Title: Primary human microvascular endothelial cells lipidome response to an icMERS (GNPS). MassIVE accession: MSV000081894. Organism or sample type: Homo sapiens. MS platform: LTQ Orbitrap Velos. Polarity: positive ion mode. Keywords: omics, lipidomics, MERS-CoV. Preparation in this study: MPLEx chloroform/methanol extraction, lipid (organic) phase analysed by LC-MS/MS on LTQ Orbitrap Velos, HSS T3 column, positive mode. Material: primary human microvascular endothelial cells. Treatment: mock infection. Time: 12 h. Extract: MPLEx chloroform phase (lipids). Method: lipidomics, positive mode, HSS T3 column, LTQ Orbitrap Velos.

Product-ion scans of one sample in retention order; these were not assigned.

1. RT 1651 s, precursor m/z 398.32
380.3873 999
183.1739 287
355.3753 136
123.1167 50
368.3523 46
109.1006 35
356.3767 30

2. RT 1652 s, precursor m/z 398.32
381.3196 999
380.4655 629
183.1997 71
342.3640 33

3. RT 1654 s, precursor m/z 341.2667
323.3144 999
299.2390 262
229.1488 222
116.9928 207
281.3344 204
285.3143 175
296.3509 112
313.3307 107
123.1177 55
135.0757 38

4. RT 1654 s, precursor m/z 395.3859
109.1008 999
123.1165 740
111.1164 634
151.1478 619
97.1007 526
137.1322 484
95.0850 423
125.1322 246
165.1634 239
191.1791 224

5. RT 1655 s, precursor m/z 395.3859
377.3661 999
151.1371 519
109.0972 414
359.3690 373
123.1244 364
193.1872 355
165.1599 345
137.1179 260
125.1294 227
95.0984 215

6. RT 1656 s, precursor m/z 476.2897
459.3625 999
458.5571 206
420.2949 112
291.1243 85
441.2874 56
457.5098 54
363.3577 47
419.3384 42
364.3765 32
417.4523 32

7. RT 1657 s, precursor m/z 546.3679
529.4085 999
528.5326 728
511.4266 303
527.5413 283
391.4610 253
459.3088 246
488.5187 141
501.4155 137
487.4849 107
434.4044 78

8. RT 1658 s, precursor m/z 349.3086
332.3294 999
333.3675 872
292.3048 116
266.1172 109
306.3189 103
294.3541 85
238.2773 69
304.3671 68
181.2278 61
164.1307 61

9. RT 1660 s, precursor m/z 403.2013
347.1829 999
385.3714 194
313.3183 50
291.1292 49
217.1263 37

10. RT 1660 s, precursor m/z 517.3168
109.1008 999
461.2762 988
135.0811 745
95.0854 638
121.1004 570
449.8761 566
314.1668 551
214.8907 522
324.2659 512
124.0405 416

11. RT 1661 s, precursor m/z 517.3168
499.3860 999
461.3300 321
500.4220 126
459.3707 114
457.3994 112
391.1368 74
443.2936 73
481.4974 72
387.2072 64
405.3975 60

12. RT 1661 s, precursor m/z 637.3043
637.3011 999
353.1868 253
581.2882 205
581.2156 78
525.2221 56
449.1472 55
393.0852 39
165.0307 37
297.1241 30
241.0618 17

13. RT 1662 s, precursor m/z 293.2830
293.2825 999
275.2727 121
109.1007 108
123.1165 105
167.1426 90
95.0849 83
97.1006 82
191.1789 79
125.0957 68
149.1321 63

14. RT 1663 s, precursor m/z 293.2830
275.2839 999
191.1860 297
167.1414 256
123.1032 141
97.1190 96
109.1150 96
235.2846 78
177.2297 76
125.0730 75
149.1267 75

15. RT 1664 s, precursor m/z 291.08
273.2691 999
207.2655 205
137.1501 170
193.1835 133
151.1924 129
274.1678 119
165.1923 118
109.1150 118
245.1821 87
235.2397 86

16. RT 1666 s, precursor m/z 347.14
291.0719 999
329.3245 566
263.2781 96
165.1608 93
123.1599 81
202.1481 77
137.0437 75
207.2476 70
109.0599 68
151.1400 66

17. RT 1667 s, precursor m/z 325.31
325.3064 999
109.1009 214
123.1166 200
307.2992 166
97.1008 126
111.1165 122
95.0851 121
289.2887 109
137.1324 104
149.1321 101

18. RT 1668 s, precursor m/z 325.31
307.2746 999
289.2838 294
123.0511 116
137.1004 95
283.2073 93
241.2082 89
191.2152 88
269.2739 81
255.2300 70
109.0829 66

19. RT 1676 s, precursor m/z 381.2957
363.3229 999
325.2766 407
345.4162 191
335.3329 166
137.1400 106
151.0931 89
109.1450 67
279.1988 65
111.0183 64
235.2903 59

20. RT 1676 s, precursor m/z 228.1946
175.1476 999
210.1847 622
193.1582 608
95.0850 544
109.1008 535
228.1947 531
211.1688 270
97.1006 201
133.1008 181
151.1476 173

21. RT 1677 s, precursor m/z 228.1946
211.1512 999
193.1826 891
175.1520 376
210.2468 149

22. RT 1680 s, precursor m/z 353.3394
109.1007 999
123.1164 816
95.0850 579
111.1164 565
151.1477 556
97.1007 486
137.1321 447
149.1321 427
335.2939 425
191.1789 304

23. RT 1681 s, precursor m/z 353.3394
335.3712 999
317.3355 297
191.1619 134
123.1392 132
151.1890 120
109.1401 115
307.3144 90
309.3329 84
111.1227 76
239.2924 76

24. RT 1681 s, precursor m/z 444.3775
311.2927 999
300.3258 594
426.4322 439
427.3400 382
109.1009 297
296.3290 246
247.9726 188
231.7402 159
100.0705 152
167.0744 144

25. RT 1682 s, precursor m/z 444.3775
426.4505 999
427.3074 728
311.3856 314
300.3597 231
223.1884 192
386.3287 166
388.2971 151
371.3533 136
224.2224 135
318.2712 120

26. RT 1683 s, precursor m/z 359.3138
341.3557 999
191.1032 142
303.2078 36

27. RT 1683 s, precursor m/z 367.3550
123.1164 999
109.1007 890
97.1007 577
137.1322 561
151.1476 510
111.1164 508
95.0849 482
125.1320 273
191.1791 236
149.1319 234

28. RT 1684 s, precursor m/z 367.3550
349.3510 999
331.3347 273
151.1210 201
123.1130 159
109.0979 117
207.2222 109
165.1590 106
193.1901 101
137.0970 88
125.1482 83

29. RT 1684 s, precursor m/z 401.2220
311.2935 999
401.2227 935
312.2971 277
345.1605 235

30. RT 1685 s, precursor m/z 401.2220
311.3488 999
312.3279 311
345.1753 271
383.4395 134

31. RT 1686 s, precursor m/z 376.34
250.1693 999
359.2796 836
321.0831 680
358.2892 611
236.1718 422
293.2153 127
341.2707 86
110.1245 74
320.2499 61
302.2641 55

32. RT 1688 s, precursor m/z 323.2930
323.2922 999
113.0592 974
109.1007 853
123.1164 811
137.1321 678
151.1477 562
95.0849 551
305.2830 446
123.0800 403
137.0957 402

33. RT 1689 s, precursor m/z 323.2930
305.3086 999
277.2971 401
239.2075 249
197.1540 173
225.1852 172
211.1881 168
249.2614 155
253.2122 147
183.1366 134
267.2363 131

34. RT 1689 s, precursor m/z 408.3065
390.4037 999
296.1081 704
295.1142 373
221.1546 319
362.3427 318
250.2489 309
391.3051 242
389.4391 214
266.2146 210
249.1621 193

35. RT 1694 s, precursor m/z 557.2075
539.9536 999
183.1843 109
340.0201 98
538.3921 72
501.3807 54
499.4038 31

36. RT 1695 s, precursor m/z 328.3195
328.3204 999
311.2933 715
310.3093 302
95.0849 97
109.1006 77
298.3092 67
97.1004 54
267.2679 50
300.3249 47
123.1164 40

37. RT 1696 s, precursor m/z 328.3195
311.2933 999
310.3091 301
300.3349 60

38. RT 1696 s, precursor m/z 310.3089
293.2824 999
275.2670 527
212.2036 58
198.2087 53
226.1862 50
240.2179 42
184.2251 36
149.1765 31
156.1933 31

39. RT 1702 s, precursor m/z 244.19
181.1581 999
163.1476 845
227.1635 541
244.1904 200
198.1846 156
97.1006 144
121.1007 98
95.0850 60
107.0851 57
111.1164 41

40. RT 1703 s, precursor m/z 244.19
227.1592 999
198.2205 113
181.2066 104
216.1957 87
226.2082 43

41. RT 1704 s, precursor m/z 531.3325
419.2993 999
140.1068 487
265.1765 354
377.3015 271
475.2590 100
404.2749 93
446.3605 60
309.1610 54
377.2555 46
473.3947 32

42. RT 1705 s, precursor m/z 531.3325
419.3202 999
475.2838 232
513.4960 170
446.4712 55
404.2329 32

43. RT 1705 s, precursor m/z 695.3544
102.1272 999
312.2968 519
311.2934 468
555.3249 143
537.3094 132
499.2618 117
184.0732 91
140.1422 65
583.3171 54
548.3554 50

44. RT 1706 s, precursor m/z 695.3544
678.5591 999
677.4824 540
639.3508 306
593.4440 278
660.6169 134
637.5298 108
311.3246 103
635.7033 98
312.3362 90
583.4445 86

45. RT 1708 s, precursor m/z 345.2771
345.2777 999
201.1269 413
173.0956 46
289.0980 39
219.1374 35
149.0594 14
177.0907 13

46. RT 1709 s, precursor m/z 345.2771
201.1581 999
327.2446 130
219.1154 99
289.1300 87
173.0916 49
149.1429 44
282.3511 40

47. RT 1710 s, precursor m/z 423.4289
405.4005 999
140.1132 867
377.4079 183
349.3169 113
367.2423 102
387.3881 98
406.4291 73
365.4086 35
363.4040 32

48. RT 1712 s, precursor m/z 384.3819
366.3958 999
367.3262 165
356.3760 78
300.2415 60
338.3212 33

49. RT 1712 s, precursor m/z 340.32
298.3095 999
322.3094 178
95.0851 92
295.2980 76
312.3250 58
123.1165 47
109.1006 47
97.1006 45

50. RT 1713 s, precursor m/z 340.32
298.3339 999
322.3192 602
323.3124 150
295.2678 147
304.3766 74
285.3224 70
267.2703 62
123.0799 42
97.1087 40
109.0774 39

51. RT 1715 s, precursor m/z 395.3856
377.3917 999
151.1459 951
109.1177 792
359.3712 644
123.1461 640
165.1703 629
193.2262 620
137.1255 451
111.1361 414
125.1431 355

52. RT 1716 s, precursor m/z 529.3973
511.4652 999
473.2659 616
512.3306 247
494.5237 161
442.3444 110
471.3405 109
441.3806 86
417.3242 80
407.4377 77
493.5723 74

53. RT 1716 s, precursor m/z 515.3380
459.2643 999
403.2018 829
441.2537 239
347.1387 155
403.3047 57
123.1164 32

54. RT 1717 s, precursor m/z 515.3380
459.2545 999
497.3747 150
441.2747 100
403.2338 99
498.3137 55

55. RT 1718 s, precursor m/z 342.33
324.3605 999
286.2826 204
300.3345 94
298.3384 73
325.3292 65
314.3370 53
95.1102 46
296.3463 37
109.1447 31

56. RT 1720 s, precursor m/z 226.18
226.1797 999
173.1320 268
208.1691 243
209.1531 216
163.1477 152
180.1743 109
191.1426 109
95.0850 72
107.0851 71
198.1847 61

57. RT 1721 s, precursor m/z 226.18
208.1734 999
209.1287 497
191.1274 333
173.1438 331

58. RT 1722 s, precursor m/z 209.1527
191.0931 999
173.1132 604
149.0536 324
163.1349 153
167.0884 152
95.0653 106
192.1076 93
81.0618 71
153.0875 55
147.1184 52

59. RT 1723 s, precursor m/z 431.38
244.1133 999
228.1597 554
413.3458 252
173.0832 220
431.3812 217
227.1475 140
375.3162 134
198.2001 134
209.1432 110
181.1440 103

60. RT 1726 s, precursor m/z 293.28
275.2870 999
167.1443 188
191.1475 185
123.0742 122
109.0544 115
137.1360 101
149.1969 95
177.2064 85
97.0652 84
125.0587 76

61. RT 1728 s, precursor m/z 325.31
109.1007 999
123.1164 753
307.2993 690
111.1165 673
95.0849 672
97.1007 554
149.1320 463
137.1325 382
135.0800 354
289.2885 348

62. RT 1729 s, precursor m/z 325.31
307.2914 999
289.3045 210
283.2766 194
241.2423 132
227.1928 112
269.2241 107
213.0612 103
255.2425 102
199.2260 82
279.1988 65

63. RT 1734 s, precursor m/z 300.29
283.2529 999
282.2546 127
283.8581 41

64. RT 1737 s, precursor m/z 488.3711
233.1531 999
251.1637 941
205.1583 518
209.1530 163
191.1426 161
135.0802 159
149.0958 151
215.1426 142
163.1478 117
195.1375 104

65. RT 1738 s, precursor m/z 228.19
211.1699 999
193.1825 865
175.1466 363
210.1780 158
97.0789 40

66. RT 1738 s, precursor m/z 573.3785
461.3421 999
204.1001 779
109.1003 573
102.1273 571
123.1164 549
123.0797 513
133.0845 490
118.9205 468
441.8244 456
151.1474 452

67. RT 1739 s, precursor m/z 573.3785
555.5208 999
556.3839 309
515.3966 253
461.4101 217
554.6100 211
564.1983 198
517.3483 138
537.4722 101
558.5241 87
499.3327 83

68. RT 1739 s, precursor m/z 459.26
347.1396 999
403.1992 880
291.0773 343
403.2384 246
402.2262 122
197.0359 66
459.2631 60
346.1643 45

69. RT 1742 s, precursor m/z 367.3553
123.1165 999
109.1008 886
137.1321 586
111.1164 543
97.1007 537
95.0850 524
151.1478 443
165.1633 278
149.1322 272
322.3090 234

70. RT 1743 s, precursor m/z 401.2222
401.2224 999
345.1604 243
311.2934 209
312.2970 54
289.0978 11
383.3294 9
149.0592 9

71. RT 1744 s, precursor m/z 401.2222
345.1735 999
311.3116 595
383.3345 292
312.2757 207
346.1906 84
384.2994 61
365.3976 46
327.2906 43
233.1150 41
275.1642 39

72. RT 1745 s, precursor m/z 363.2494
251.1655 999
345.3553 267
307.1904 155
247.0940 74
139.0205 68
305.2727 38
149.1224 36

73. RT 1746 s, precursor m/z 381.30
363.3446 999
345.3291 267
123.0892 175
335.3516 159
137.0980 149
151.1314 141
325.2726 140
109.0777 121
165.1143 93
111.1151 91

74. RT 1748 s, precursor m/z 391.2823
149.0051 999
279.1273 921
373.3499 822
113.0946 459
261.0865 319
233.1741 267
71.0679 225
85.0915 224
335.2792 181
167.0015 179

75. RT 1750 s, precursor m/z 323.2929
323.2926 999
109.1008 661
123.1165 601
137.1322 504
113.0593 424
151.1478 424
95.0850 411
305.2833 359
165.1634 220
155.1063 219

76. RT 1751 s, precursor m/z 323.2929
305.2963 999
277.3008 291
239.1871 222
225.1830 171
211.1518 165
197.1513 154
253.2072 121
287.2972 121
267.2577 119
183.1230 116

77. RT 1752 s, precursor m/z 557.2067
540.2496 999
539.6035 550
183.1126 151
340.0431 129
538.4892 102
501.3571 71
548.8154 62
499.5206 37
511.4684 35
483.2656 32

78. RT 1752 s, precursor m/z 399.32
399.3249 999
381.3901 998
183.1737 462
199.0725 305
184.1767 249
381.3100 119
99.0798 107
343.2600 99
299.1613 91
356.3768 80

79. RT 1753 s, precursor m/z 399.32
381.4273 999
299.1942 644
311.3338 321
343.2529 279
382.3065 229
199.1319 99
353.3663 74
273.3200 74
184.2367 59
255.1260 50

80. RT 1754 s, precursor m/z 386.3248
368.4013 999
341.3804 300
369.3884 256
300.3194 138
330.3168 82
314.3109 40
331.1664 34
326.3103 31

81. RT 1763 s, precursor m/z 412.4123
395.3408 999
394.3771 322
356.2891 199
357.3413 55
352.3548 45
377.3804 43
355.3186 39
367.4031 34
123.1331 34
349.3253 31

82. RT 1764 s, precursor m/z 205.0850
149.0821 999
187.2195 220
135.0844 204
163.2103 86
159.2096 77
121.0357 63
177.2232 35

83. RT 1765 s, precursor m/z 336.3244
336.3253 999
319.2986 205
301.2881 104
97.1007 82
111.1164 54
95.0851 47
109.1008 44
123.1166 32
152.1431 32
178.1586 29

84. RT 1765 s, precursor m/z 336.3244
319.3308 999
301.2899 373
226.2692 60
212.1938 51
97.0910 49
221.2133 45
252.2051 41
192.2323 40
280.3306 37
224.2178 35

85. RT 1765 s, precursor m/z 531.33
475.2571 999
419.1951 260
441.2534 72
309.1603 72
446.3593 62
474.2839 61
418.2225 46
475.3237 45
363.1478 39

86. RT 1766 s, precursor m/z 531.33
475.2759 999
513.4963 130
446.3712 101
474.4042 59
419.3473 37

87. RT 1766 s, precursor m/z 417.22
417.2178 999
361.1553 761
305.0927 131
319.1085 78
363.1711 60
375.1707 40
307.1089 27
263.0459 27

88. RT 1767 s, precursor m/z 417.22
361.1997 999
399.4666 152
363.1617 100
375.1603 94
319.1357 58
305.1042 44
400.3724 35

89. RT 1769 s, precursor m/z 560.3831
227.1999 999
403.2020 771
459.2644 751
228.2033 334
515.3264 286
309.2778 139
448.4105 96
421.3996 93
347.1391 78
133.0858 42

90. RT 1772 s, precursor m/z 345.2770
345.2778 999
201.1269 383
173.0957 44
219.1375 37
289.0981 26
243.1738 20
149.0594 18
177.0908 12

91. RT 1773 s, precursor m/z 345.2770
201.1575 999
219.1480 123
327.2659 121
243.1723 85
289.1081 76
251.2057 71
173.1231 62
233.1606 51
149.1021 35
205.1631 34

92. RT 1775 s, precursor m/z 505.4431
393.3341 999
281.1634 262
505.4359 190
487.4214 132
488.3361 78
351.3277 52

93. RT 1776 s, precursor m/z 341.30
285.2232 999
323.3520 677
267.2159 593
95.0759 303
109.0804 270
81.0894 197
123.0760 184
111.0726 182
137.0791 173
83.0766 132

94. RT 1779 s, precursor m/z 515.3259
403.2022 999
459.2647 448
347.1396 170
515.3267 63

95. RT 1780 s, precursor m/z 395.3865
109.1008 999
123.1165 781
111.1164 698
151.1477 691
97.1006 597
137.1322 492
95.0850 450
125.1321 281
191.1790 251
165.1634 250

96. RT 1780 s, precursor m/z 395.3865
151.1653 999
377.3917 885
109.1323 779
359.4174 700
123.1235 656
193.2020 617
165.1898 554
125.1509 469
137.1556 450
95.1276 378

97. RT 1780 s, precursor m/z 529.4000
473.2800 999
417.2175 612
267.1137 131
211.0513 35

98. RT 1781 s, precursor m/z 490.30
378.1892 999
309.2776 477
322.1272 401
377.1864 352
321.1241 323
434.2543 119
265.0617 79
206.1602 66
234.1559 65
233.1558 59

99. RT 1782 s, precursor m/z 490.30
473.4040 999
434.3042 597
433.3591 160
309.3167 97
378.3600 58
455.4167 31

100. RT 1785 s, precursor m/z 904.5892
887.7305 999
886.7075 352
227.2402 152
645.4916 112
309.2704 101
869.7880 94
895.5853 88
255.1940 88
817.6471 75
875.3907 71
